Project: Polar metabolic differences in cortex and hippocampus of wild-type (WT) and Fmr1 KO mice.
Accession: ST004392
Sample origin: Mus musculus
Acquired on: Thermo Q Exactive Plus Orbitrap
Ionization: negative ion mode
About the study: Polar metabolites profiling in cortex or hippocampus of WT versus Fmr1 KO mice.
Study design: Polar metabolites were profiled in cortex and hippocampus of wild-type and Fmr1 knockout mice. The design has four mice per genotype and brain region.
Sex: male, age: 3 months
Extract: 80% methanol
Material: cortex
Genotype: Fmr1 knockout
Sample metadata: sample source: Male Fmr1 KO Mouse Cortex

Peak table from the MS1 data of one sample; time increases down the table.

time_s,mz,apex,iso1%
437,91.029,7.9e4,-
437,157.051,7.5e4,-
437,118.040,6.7e4,-
437,148.051,6.2e4,-
437,175.061,5.1e4,-
437,144.029,4.6e4,-
437,187.061,3.7e4,-
437,149.060,3.3e4,-
437,114.018,3.3e4,-
438,75.007,3.4e5,-
438,89.021,6.8e4,-
438,309.046,5.2e4,-
438,733.187,4.3e4,-
438,86.023,3.8e4,-
439,96.968,3.3e5,-
439,305.081,1.0e5,-
439,353.090,4.5e4,15
439,755.168,3.6e4,-
441,285.536,1.4e5,-
441,360.107,3.3e4,-
442,239.003,3.0e5,2
442,279.053,2.4e5,-
442,135.034,1.0e5,-
442,334.992,8.7e4,13
442,315.985,4.2e4,-
443,316.981,1.5e5,-
443,238.007,6.6e4,-
443,322.083,4.6e4,-
443,394.958,3.4e4,22
444,78.958,3.4e5,-
444,121.028,3.1e5,-
444,134.046,2.2e5,-
444,95.979,1.5e5,-
444,135.037,4.2e4,-
444,335.043,5.8e4,-
445,323.079,1.9e5,11
445,437.026,1.2e5,-
445,278.057,7.7e4,-
445,243.062,7.0e4,-
446,594.063,1.9e5,-
447,90.970,9.7e4,-
447,616.045,4.0e4,-
447,330.061,3.8e4,-
448,152.995,2.4e5,-
448,435.055,1.4e5,-
448,267.025,9.9e4,-
450,116.071,3.8e5,-
450,305.045,1.4e5,13
450,89.020,5.4e4,-
450,358.126,3.9e4,-
450,595.066,3.6e4,-
451,154.946,1.4e5,-
451,149.044,1.0e5,-
451,491.094,6.4e4,12
451,437.071,5.7e4,-
451,212.004,4.9e4,-
451,120.056,4.3e4,-
451,426.994,3.5e4,-
451,413.072,1.3e5,13
451,467.034,4.3e4,11
452,320.092,1.3e5,-
452,245.030,6.9e4,-
452,372.971,6.9e4,16
452,245.053,5.3e4,-
452,74.992,4.9e4,-
452,232.094,3.7e4,-
452,156.935,3.5e4,-
452,175.012,3.2e4,-
453,445.052,5.5e4,23
453,403.029,4.7e4,-
454,239.115,3.2e5,12
454,354.956,1.1e5,-
454,154.017,4.7e4,-
454,536.139,4.4e4,-
454,103.998,4.0e4,-
454,367.030,3.6e4,-
454,308.071,3.6e4,-
454,122.032,3.3e4,-
454,373.018,1.5e5,11
455,276.979,3.0e5,-
455,391.029,2.0e5,16
455,161.008,1.3e5,-
455,420.992,4.5e4,-
455,401.013,4.3e4,-
456,376.136,1.4e5,17
456,258.968,1.1e5,-
457,117.018,2.9e5,-
457,307.067,2.6e5,-
457,252.066,1.8e5,9
457,399.010,1.2e5,-
457,389.013,1.1e5,-
457,299.038,8.4e4,-
457,89.020,6.6e4,-
457,133.013,6.4e4,-
457,144.110,3.3e4,-
458,147.029,3.6e5,7
458,253.093,1.9e5,12
458,554.150,1.8e5,19
458,211.039,9.2e4,-
458,174.946,4.4e4,-
